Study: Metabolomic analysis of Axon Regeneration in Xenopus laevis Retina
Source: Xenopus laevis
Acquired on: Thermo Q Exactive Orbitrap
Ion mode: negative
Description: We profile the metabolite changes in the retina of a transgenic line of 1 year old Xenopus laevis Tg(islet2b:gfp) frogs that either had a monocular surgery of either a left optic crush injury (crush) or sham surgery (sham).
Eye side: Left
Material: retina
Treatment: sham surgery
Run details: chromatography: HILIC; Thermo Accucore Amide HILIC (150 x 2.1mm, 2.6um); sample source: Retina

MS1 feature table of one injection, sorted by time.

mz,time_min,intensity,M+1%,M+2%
137.008,1.25,3.5e4,-,-
180.899,1.25,3.5e4,-,-
129.975,1.25,3.4e4,-,-
173.091,1.25,3.2e4,-,-
196.811,1.25,2.6e4,17,-
146.938,1.25,2.3e4,-,-
139.001,1.25,1.8e4,-,-
159.869,1.25,1.8e4,-,-
316.948,1.25,1.7e4,-,-
119.946,1.25,1.5e4,-,-
112.982,1.25,1.4e4,-,-
259.816,1.25,1.3e4,-,-
182.896,1.25,1.3e4,-,-
136.909,1.25,1.2e4,-,-
203.844,1.25,1.2e4,-,-
218.817,1.25,1.1e4,-,-
161.849,1.25,9.7e3,-,-
163.846,1.25,9.6e3,-,-
422.231,1.25,9.2e3,-,-
197.963,1.25,9.2e3,-,-
183.848,1.25,8.3e3,-,-
180.878,1.25,7.8e3,-,-
170.944,1.25,7.5e3,-,-
215.868,1.25,7.4e3,-,-
488.075,1.25,6.5e3,-,-
490.072,1.25,6.0e3,-,-
199.886,1.25,5.9e3,-,-
211.831,1.25,5.4e3,-,-
159.859,1.25,5.1e3,-,-
219.097,1.25,5.1e3,-,-
186.897,1.25,4.7e3,-,-
121.943,1.25,4.3e3,-,-
112.972,1.25,4.3e3,-,-
194.924,1.25,4.2e3,-,-
179.841,1.25,3.8e3,-,-
112.996,1.25,3.0e3,-,-
130.957,1.25,2.9e3,-,-
125.872,1.25,2.9e3,-,-
198.040,1.25,2.5e3,-,-
197.800,1.25,2.1e3,-,-
87.716,1.25,1.8e3,-,-
113.017,1.25,1.7e3,-,-
87.718,1.25,1.4e3,-,-
171.831,1.30,2.8e3,-,-
157.870,1.34,3.9e4,-,-
137.008,1.34,3.9e4,-,-
92.006,1.34,3.7e4,-,-
421.227,1.34,3.6e4,22,-
248.961,1.34,3.6e4,-,-
159.878,1.34,3.5e4,-,-
180.899,1.34,3.4e4,-,-
138.859,1.34,3.4e4,-,-
128.959,1.34,3.4e4,-,-
170.870,1.34,3.2e4,-,-
212.884,1.34,3.1e4,-,-
141.867,1.34,2.7e4,-,-
226.824,1.34,2.4e4,-,-
172.867,1.34,2.3e4,-,-
178.880,1.34,2.2e4,-,-
161.875,1.34,2.1e4,-,-
207.918,1.34,2.0e4,-,-
119.946,1.34,2.0e4,-,-
166.832,1.34,1.9e4,-,-
146.938,1.34,1.9e4,-,-
189.931,1.34,1.9e4,-,-
259.816,1.34,1.9e4,-,-
220.814,1.34,1.8e4,-,-
143.864,1.34,1.8e4,-,-
235.926,1.34,1.4e4,-,-
135.970,1.34,1.4e4,-,-
213.883,1.34,1.4e4,-,-
316.948,1.34,1.3e4,-,-
182.896,1.34,1.3e4,-,-
231.932,1.34,1.3e4,-,-
226.801,1.34,1.3e4,-,-
224.909,1.34,1.2e4,-,-
264.935,1.34,1.2e4,-,-
258.916,1.34,1.2e4,-,-
305.963,1.34,1.1e4,-,-
196.946,1.34,1.0e4,-,-
176.817,1.34,1.0e4,-,-
144.991,1.34,9.7e3,-,-
186.864,1.34,9.5e3,-,-
199.886,1.34,9.2e3,-,-
214.135,1.34,9.0e3,-,-
159.886,1.34,8.8e3,-,-
307.961,1.34,8.7e3,-,-
488.075,1.34,8.5e3,-,-
203.844,1.34,8.4e3,-,-
186.103,1.34,8.3e3,-,-
210.867,1.34,8.3e3,-,-
102.956,1.34,8.2e3,-,-
179.902,1.34,8.0e3,-,-
332.922,1.34,8.0e3,-,-
240.902,1.34,8.0e3,-,-
384.936,1.34,7.8e3,-,-
126.880,1.34,7.6e3,-,-
161.849,1.34,7.5e3,-,-
169.873,1.34,7.5e3,-,-
192.928,1.34,7.4e3,-,-
136.909,1.34,7.3e3,-,-
163.846,1.34,7.2e3,-,-
170.944,1.34,7.2e3,-,-
239.760,1.34,7.1e3,-,-
168.886,1.34,6.6e3,-,-
152.925,1.34,6.6e3,-,-
220.834,1.34,6.1e3,-,-
122.893,1.34,6.0e3,-,-
124.983,1.34,5.9e3,-,-
206.921,1.34,5.9e3,-,-
126.904,1.34,5.9e3,-,-
188.933,1.34,5.7e3,-,-
121.943,1.34,5.6e3,-,-
225.897,1.34,5.6e3,-,-
115.003,1.34,5.4e3,-,-
144.893,1.34,5.4e3,-,-
200.119,1.34,5.4e3,-,-
175.980,1.34,5.3e3,-,-
314.113,1.34,5.3e3,-,-
277.131,1.34,5.3e3,-,-
196.892,1.34,5.2e3,-,-
298.943,1.34,5.2e3,-,-
232.859,1.34,5.1e3,-,-
245.895,1.34,5.1e3,-,-
452.923,1.34,5.0e3,-,-
188.894,1.34,4.9e3,-,-
239.904,1.34,4.7e3,-,-
253.773,1.34,4.5e3,-,-
210.884,1.34,4.5e3,-,-
118.930,1.34,4.4e3,-,-
234.856,1.34,4.4e3,-,-
263.115,1.34,4.2e3,-,-
258.819,1.34,4.0e3,-,-
238.932,1.34,3.9e3,-,-
162.939,1.34,3.9e3,-,-
256.822,1.34,3.8e3,-,-
111.978,1.34,3.6e3,-,-
188.858,1.34,3.4e3,-,-
265.951,1.34,3.2e3,-,-
275.906,1.34,3.1e3,-,-
253.827,1.34,3.1e3,-,-
204.791,1.34,3.0e3,-,-
520.910,1.34,2.6e3,-,-
267.953,1.34,2.5e3,-,-
359.110,1.34,2.5e3,-,-
165.019,1.34,2.5e3,-,-
181.838,1.34,2.3e3,-,-
789.478,1.34,2.3e3,-,-
92.927,1.34,2.0e3,-,-
198.890,1.34,1.7e3,-,-
223.912,1.36,2.3e3,-,-
168.875,1.36,2.3e3,-,-
87.720,1.36,2.2e3,-,-
789.441,1.36,2.1e3,-,-
164.832,1.36,1.9e3,-,-
219.855,1.36,1.7e3,-,-
181.860,1.36,1.4e3,-,-
82.971,1.37,2.0e4,-,-
112.121,1.37,1.5e3,-,-
177.012,1.39,2.5e3,-,-
87.718,1.39,2.3e3,-,-
212.882,1.39,1.9e3,-,-
68.994,1.41,2.3e4,-,-
197.803,1.41,8.6e3,-,-
91.004,1.41,3.4e3,-,-
112.988,1.41,2.3e3,-,-
114.016,1.43,3.2e4,-,-
137.008,1.43,2.6e4,-,-
197.889,1.43,1.4e4,-,-
243.899,1.43,1.4e4,-,-
111.019,1.43,6.8e3,-,-
206.921,1.43,4.4e3,-,-
180.878,1.43,3.7e3,-,-
249.849,1.43,3.4e3,-,-
177.844,1.43,3.3e3,-,-
228.821,1.43,2.6e3,-,-
251.846,1.43,2.3e3,-,-
87.721,1.43,2.1e3,-,-
287.747,1.43,1.9e3,-,-
124.007,1.43,1.7e3,-,-
174.094,1.43,1.6e3,-,-
211.916,1.44,2.9e3,-,-
87.719,1.44,2.7e3,-,-
789.421,1.44,1.8e3,-,-
192.855,1.44,1.7e3,-,-
112.982,1.51,6.0e3,-,-
195.805,1.51,6.0e3,-,-
194.855,1.51,2.2e3,-,-
197.803,1.53,8.7e3,-,-
171.831,1.53,2.2e3,-,-
224.803,1.60,8.4e3,-,-
149.993,1.60,1.7e3,-,-
68.994,1.62,3.1e4,-,-
196.811,1.63,3.9e4,-,-
180.972,1.63,3.6e4,-,-
128.959,1.63,2.4e4,-,-
259.816,1.63,2.2e4,-,-
189.931,1.63,2.2e4,-,-
146.965,1.63,2.2e4,-,-
159.869,1.63,2.0e4,-,-
141.867,1.63,1.6e4,-,-
235.926,1.63,1.4e4,-,-
212.884,1.63,1.4e4,-,-
135.970,1.63,1.4e4,-,-
142.896,1.63,1.3e4,-,-
195.806,1.63,1.3e4,-,-
372.130,1.63,1.3e4,25,-
144.991,1.63,1.3e4,-,-
362.102,1.63,1.2e4,-,-
178.880,1.63,1.2e4,-,-
102.956,1.63,1.1e4,-,-
182.896,1.63,1.1e4,-,-
161.875,1.63,1.1e4,-,-
248.887,1.63,8.8e3,-,-
173.084,1.63,8.6e3,-,-
389.121,1.63,8.4e3,-,-
197.963,1.63,8.1e3,-,-
203.844,1.63,7.6e3,-,-
213.883,1.63,7.5e3,-,-
243.899,1.63,7.4e3,-,-
192.928,1.63,7.2e3,-,-
171.870,1.63,7.1e3,-,-
186.864,1.63,6.8e3,-,-
105.959,1.63,6.4e3,-,-
110.975,1.63,6.3e3,-,-
277.131,1.63,6.2e3,-,-
180.878,1.63,5.9e3,-,-
488.075,1.63,5.7e3,-,-
263.115,1.63,5.4e3,-,-
215.868,1.63,5.1e3,-,-
368.122,1.63,4.9e3,-,-
378.151,1.63,4.9e3,-,-
179.841,1.63,4.5e3,-,-
181.899,1.63,4.4e3,-,-
118.930,1.63,4.1e3,-,-
104.953,1.63,4.0e3,-,-
236.081,1.63,3.9e3,-,-
490.072,1.63,3.9e3,-,-
115.003,1.63,3.7e3,-,-
135.075,1.63,3.6e3,-,-
238.858,1.63,3.6e3,-,-
364.099,1.63,3.6e3,-,-
336.859,1.63,3.6e3,-,-
255.770,1.63,3.5e3,-,-
133.991,1.63,3.5e3,-,-
224.909,1.63,3.4e3,-,-
253.773,1.63,3.3e3,-,-
232.109,1.63,3.2e3,-,-
183.848,1.63,3.1e3,-,-
160.022,1.63,3.1e3,-,-
171.831,1.63,3.1e3,-,-
91.026,1.63,2.9e3,-,-
261.813,1.63,2.9e3,-,-
206.840,1.63,2.8e3,-,-
124.983,1.63,2.7e3,-,-
236.759,1.63,2.7e3,-,-
247.890,1.63,2.6e3,-,-
395.141,1.63,2.5e3,-,-
488.964,1.63,2.5e3,-,-
297.869,1.63,2.0e3,-,-
153.899,1.63,1.8e3,-,-
145.050,1.63,1.7e3,-,-
440.118,1.63,1.6e3,-,-
215.138,1.63,1.6e3,-,-
208.987,1.63,1.5e3,-,-
179.863,1.63,1.5e3,-,-
486.967,1.63,1.4e3,-,-
163.872,1.63,1.4e3,-,-
191.862,1.65,2.4e3,-,-
468.897,1.65,1.4e3,-,-
194.855,1.67,1.8e3,-,-
384.936,1.69,8.6e3,-,-
211.916,1.69,5.0e3,-,-
159.859,1.69,2.9e3,-,-
219.845,1.69,2.4e3,-,-
520.910,1.69,2.1e3,-,-
288.088,1.69,1.9e3,-,-
326.830,1.69,1.8e3,-,-
265.951,1.69,1.7e3,-,-
196.852,1.69,1.6e3,-,-
209.004,1.69,1.5e3,-,-
180.972,1.70,3.7e4,-,-
158.846,1.70,3.5e4,-,-
138.859,1.70,3.4e4,-,-
186.001,1.70,3.2e4,-,-
114.016,1.70,3.1e4,-,-
139.001,1.70,3.0e4,-,-
157.870,1.70,2.7e4,-,-
128.959,1.70,2.6e4,-,-
248.961,1.70,2.4e4,-,-
218.817,1.70,2.0e4,-,-
164.004,1.70,1.8e4,-,-
107.993,1.70,1.7e4,-,-
159.878,1.70,1.6e4,-,-
197.803,1.70,1.4e4,-,-
316.948,1.70,1.3e4,-,-
197.889,1.70,1.3e4,-,-
226.824,1.70,1.2e4,-,-
119.946,1.70,1.2e4,-,-
143.864,1.70,9.2e3,-,-
258.916,1.70,7.1e3,-,-
138.005,1.70,6.8e3,-,-
332.922,1.70,5.8e3,-,-
136.909,1.70,5.8e3,-,-
111.019,1.70,5.5e3,-,-
186.864,1.70,5.4e3,-,-
159.844,1.70,5.2e3,-,-
202.802,1.70,4.9e3,-,-
287.078,1.70,3.9e3,-,-
452.923,1.70,3.6e3,-,-
197.815,1.70,3.5e3,-,-
112.988,1.70,3.0e3,-,-
87.720,1.70,2.8e3,-,-
195.819,1.70,2.4e3,-,-
188.857,1.70,2.3e3,-,-
110.933,1.70,2.3e3,-,-
789.484,1.70,2.1e3,-,-
400.910,1.70,2.1e3,-,-
285.909,1.70,2.0e3,-,-
195.799,1.70,1.6e3,-,-
228.821,1.70,1.5e3,-,-
254.906,1.70,1.4e3,-,-
170.872,1.72,1.6e3,-,-
87.722,1.74,2.0e3,-,-
169.833,1.77,5.8e3,-,-
171.831,1.77,2.6e3,-,-
144.923,1.77,2.3e3,-,-
264.136,1.77,1.4e3,-,-
197.813,1.79,1.2e4,-,-
195.806,1.79,8.7e3,-,-
195.815,1.79,6.4e3,-,-
179.841,1.79,3.7e3,-,-
91.876,1.79,1.6e3,-,-
245.989,1.79,1.5e3,-,-
312.731,1.81,1.9e3,-,-
181.860,1.83,3.3e3,-,-
179.863,1.83,2.5e3,-,-
87.719,1.84,2.8e3,-,-
314.729,1.84,1.8e3,-,-
203.799,1.86,1.8e4,-,-
189.931,1.86,1.5e4,-,-
197.812,1.86,1.2e4,-,-
331.655,1.86,8.3e3,-,-
329.657,1.86,8.0e3,-,-
244.807,1.86,5.6e3,-,-
179.841,1.86,5.2e3,-,-
145.941,1.86,5.2e3,-,-
333.653,1.86,4.7e3,-,-
375.605,1.86,3.0e3,-,-
265.877,1.86,2.2e3,-,-
156.877,1.86,2.0e3,-,-
187.106,1.86,1.6e3,-,-
296.982,1.86,1.5e3,-,-
225.795,1.88,3.7e4,18,29
196.811,1.88,3.2e4,4,-
68.994,1.88,2.9e4,-,-
142.896,1.88,1.6e4,-,-
177.865,1.88,8.5e3,-,-
199.809,1.88,5.0e3,-,-
246.805,1.88,4.7e3,-,-
188.933,1.88,4.0e3,-,-
229.791,1.88,2.1e3,-,-
178.904,1.88,1.9e3,-,-
408.179,1.88,1.6e3,-,-
135.019,1.88,1.6e3,-,-
127.896,1.88,1.5e3,-,-
232.858,1.88,1.4e3,-,-
138.005,1.90,8.4e3,-,-
179.862,1.90,4.0e3,-,-
87.722,1.90,2.1e3,-,-
326.904,1.90,1.9e3,-,-
169.834,1.90,1.8e3,-,-
345.184,1.90,1.4e3,-,-
138.859,1.91,4.1e4,-,-
170.870,1.91,3.9e4,-,-
186.001,1.91,3.7e4,-,-
180.899,1.91,3.6e4,-,-
212.979,1.91,3.5e4,-,-
128.959,1.91,3.4e4,-,-
158.846,1.91,3.3e4,-,-
191.855,1.91,3.3e4,-,-
148.006,1.91,3.2e4,-,-
209.833,1.91,3.1e4,-,-
248.961,1.91,2.9e4,-,-
157.870,1.91,2.9e4,-,-
189.931,1.91,2.5e4,-,-
172.867,1.91,2.5e4,-,-
129.975,1.91,2.2e4,-,-
236.087,1.91,1.9e4,-,-
159.869,1.91,1.9e4,-,-
259.816,1.91,1.8e4,-,-
164.004,1.91,1.7e4,-,-
220.814,1.91,1.7e4,-,-
135.970,1.91,1.7e4,-,-
235.926,1.91,1.6e4,-,-
146.938,1.91,1.4e4,-,-
197.803,1.91,1.3e4,-,-
231.931,1.91,1.3e4,-,-
305.963,1.91,1.3e4,-,-
316.948,1.91,1.3e4,-,-
